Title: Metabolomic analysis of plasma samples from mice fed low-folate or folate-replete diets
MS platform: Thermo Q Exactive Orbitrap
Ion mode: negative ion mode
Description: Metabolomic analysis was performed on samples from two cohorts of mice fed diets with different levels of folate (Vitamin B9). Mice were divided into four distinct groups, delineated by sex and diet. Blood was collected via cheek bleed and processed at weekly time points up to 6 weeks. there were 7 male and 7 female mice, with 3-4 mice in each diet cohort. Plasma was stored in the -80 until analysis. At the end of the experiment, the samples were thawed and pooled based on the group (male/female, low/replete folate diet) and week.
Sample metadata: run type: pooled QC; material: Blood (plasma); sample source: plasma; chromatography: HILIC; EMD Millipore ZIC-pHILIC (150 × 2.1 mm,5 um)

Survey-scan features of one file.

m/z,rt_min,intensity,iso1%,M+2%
388.967,11.33,1.9e5,15,-
466.944,11.33,6.6e4,-,-
309.993,11.33,3.6e4,-,-
289.116,11.33,2.9e4,-,-
316.982,11.33,2.5e4,-,-
395.870,11.33,2.4e4,-,-
632.176,11.33,2.2e4,-,-
245.067,11.33,2.2e4,-,-
310.989,11.35,1.2e5,-,-
228.997,11.35,7.4e4,-,-
239.004,11.35,6.1e4,-,-
236.922,11.35,5.1e4,-,-
258.904,11.35,4.5e4,-,-
387.970,11.35,4.1e4,-,-
329.125,11.35,3.3e4,-,-
334.874,11.35,3.2e4,-,-
157.012,11.35,3.1e4,-,-
264.909,11.35,2.9e4,-,-
215.093,11.35,2.8e4,-,-
476.841,11.35,2.2e4,-,-
152.987,11.37,1.4e5,-,-
182.997,11.37,4.6e4,-,-
170.083,11.37,3.5e4,-,-
311.170,11.37,2.9e4,-,-
200.901,11.37,2.8e4,-,-
356.100,11.37,2.8e4,-,-
403.148,11.39,2.9e4,-,-
175.062,11.39,2.5e4,-,-
189.052,11.41,9.7e4,-,-
414.877,11.41,6.2e4,-,-
104.036,11.41,4.1e4,-,-
317.100,11.41,3.6e4,-,-
475.843,11.41,3.6e4,-,-
184.986,11.43,1.0e5,-,-
438.848,11.43,4.8e4,-,-
289.105,11.43,3.0e4,-,-
231.088,11.43,2.9e4,-,-
145.062,11.43,2.7e4,-,-
176.021,11.45,4.3e4,-,-
164.036,11.45,3.0e4,-,-
122.033,11.45,2.7e4,-,-
396.867,11.47,1.0e5,-,-
474.844,11.47,9.7e4,-,-
371.869,11.47,3.8e4,-,-
241.980,11.47,2.8e4,-,-
467.142,11.49,6.6e4,30,-
201.136,11.49,4.4e4,-,-
337.001,11.49,2.9e4,-,-
225.008,11.49,2.6e4,-,-
132.031,11.51,6.4e4,-,-
259.023,11.53,2.4e5,9,-
414.978,11.53,2.4e4,-,-
428.086,11.55,2.4e5,45,9
447.064,11.55,1.7e5,15,-
175.037,11.55,4.0e4,-,-
343.065,11.55,3.4e4,-,-
181.088,11.55,2.5e4,-,-
311.902,11.57,5.3e4,-,-
432.093,11.57,4.8e4,-,-
304.062,11.57,3.3e4,-,-
485.995,11.57,3.1e4,-,-
450.068,11.57,2.6e4,-,-
400.863,11.57,2.5e4,-,-
310.903,11.59,2.0e5,-,-
370.870,11.59,1.3e5,-,-
303.084,11.59,1.2e5,-,-
469.046,11.59,8.2e4,-,-
285.074,11.59,6.1e4,-,-
411.091,11.59,6.0e4,-,-
288.910,11.59,3.9e4,-,-
554.139,11.59,3.0e4,-,-
567.024,11.59,2.6e4,-,-
473.847,11.59,2.5e4,-,-
254.884,11.59,2.3e4,-,-
275.089,11.61,1.4e5,19,-
235.954,11.61,4.2e4,-,-
430.837,11.61,2.9e4,-,-
187.098,11.61,2.3e4,-,-
210.932,11.63,7.3e4,-,-
203.057,11.63,5.0e4,-,-
90.019,11.63,4.5e4,-,-
213.986,11.65,5.1e4,-,-
390.042,11.65,2.8e4,-,-
302.148,11.67,1.3e5,-,-
227.093,11.67,2.8e4,-,-
324.130,11.67,2.8e4,-,-
243.088,11.67,2.4e4,-,-
293.892,11.69,7.2e4,-,-
296.123,11.69,4.9e4,-,-
254.104,11.71,2.2e4,-,-
286.913,11.73,8.7e4,-,-
313.932,11.73,4.6e4,-,-
209.031,11.73,4.3e4,-,-
351.058,11.75,1.7e5,18,-
208.935,11.75,1.6e5,-,-
118.999,11.77,3.2e4,-,-
252.984,11.79,2.3e5,-,-
330.961,11.79,7.4e4,-,-
408.939,11.79,2.8e4,-,-
125.900,11.81,1.8e5,-,-
260.125,11.81,6.3e4,-,-
251.987,11.81,5.4e4,-,-
289.068,11.81,3.6e4,-,-
310.130,11.81,3.3e4,-,-
170.992,11.81,2.2e4,-,-
172.929,11.83,2.6e4,-,-
194.940,11.85,1.3e5,-,-
146.046,11.85,4.7e4,-,-
136.937,11.85,2.4e4,-,-
458.841,11.85,2.3e4,-,-
254.907,11.87,2.3e4,-,-
134.974,11.89,9.1e4,-,-
246.992,11.89,2.9e4,-,-
155.947,11.91,1.5e5,-,-
231.008,11.91,2.4e4,-,-
440.873,11.93,2.2e4,-,-
244.906,11.95,4.4e4,-,-
200.969,11.95,4.0e4,-,-
277.145,11.95,3.2e4,-,-
138.942,11.95,3.2e4,-,-
398.874,11.95,2.9e4,-,-
275.936,11.95,2.7e4,-,-
482.940,11.95,2.7e4,-,-
156.944,11.97,1.2e5,-,-
188.940,11.97,8.9e4,-,-
140.979,11.97,7.6e4,-,-
221.952,11.97,6.7e4,-,-
136.008,11.97,6.6e4,-,-
79.957,11.97,5.1e4,-,-
206.950,11.97,4.9e4,-,-
252.979,11.97,3.6e4,-,-
312.012,11.97,3.5e4,-,-
297.918,11.97,3.1e4,-,-
260.918,11.97,2.8e4,-,-
235.122,11.97,2.6e4,-,-
205.036,11.99,1.1e5,-,-
204.914,11.99,7.3e4,-,-
156.956,11.99,6.9e4,-,-
222.916,11.99,6.8e4,-,-
280.904,11.99,6.6e4,-,-
174.963,11.99,4.8e4,-,-
205.973,11.99,4.3e4,-,-
112.937,11.99,3.4e4,-,-
262.908,11.99,3.1e4,-,-
150.939,11.99,2.7e4,-,-
241.218,11.99,2.2e4,-,-
162.961,12.01,1.5e5,-,-
320.896,12.01,6.0e4,-,-
328.926,12.01,5.6e4,-,-
168.982,12.03,5.1e4,-,-
166.976,12.03,3.7e4,-,-
313.005,12.03,3.3e4,-,-
246.930,12.03,3.3e4,-,-
145.099,12.03,2.7e4,-,-
276.932,12.05,1.0e5,-,-
312.900,12.05,3.2e4,-,-
655.111,12.05,2.8e4,-,-
184.968,12.05,2.7e4,-,-
152.972,12.05,2.5e4,-,-
298.914,12.07,1.0e5,-,-
305.070,12.07,8.4e4,-,-
308.073,12.07,7.6e4,-,-
633.131,12.07,6.1e4,-,-
639.138,12.07,4.6e4,-,-
189.077,12.07,2.9e4,-,-
236.024,12.07,2.6e4,-,-
677.094,12.07,2.4e4,-,-
260.929,12.07,2.4e4,-,-
617.156,12.09,2.1e5,21,12
174.955,12.09,1.9e5,-,-
228.932,12.09,9.4e4,-,-
238.128,12.09,4.2e4,-,-
420.856,12.09,2.5e4,-,-
342.136,12.09,2.3e4,-,-
233.925,12.11,1.1e5,-,-
234.922,12.11,7.4e4,-,-
281.151,12.11,2.9e4,-,-
614.151,12.11,2.8e4,-,-
156.952,12.11,2.8e4,-,-
436.859,12.11,2.6e4,-,-
274.879,12.11,2.4e4,-,-
290.030,12.11,2.4e4,-,-
414.847,12.11,2.3e4,-,-
200.174,12.11,2.2e4,-,-
290.947,12.15,2.6e4,-,-
180.959,12.17,6.4e4,-,-
380.863,12.17,3.5e4,-,-
348.917,12.17,3.0e4,-,-
554.126,12.17,2.7e4,-,-
210.973,12.19,1.4e5,-,-
366.928,12.19,1.3e5,22,10
287.954,12.19,9.5e4,-,-
358.881,12.19,7.3e4,-,-
220.937,12.19,6.8e4,-,-
270.940,12.19,5.1e4,-,-
289.950,12.19,4.1e4,-,-
365.932,12.19,3.8e4,-,-
444.905,12.19,3.7e4,-,-
234.933,12.19,3.3e4,-,-
209.977,12.19,3.2e4,-,-
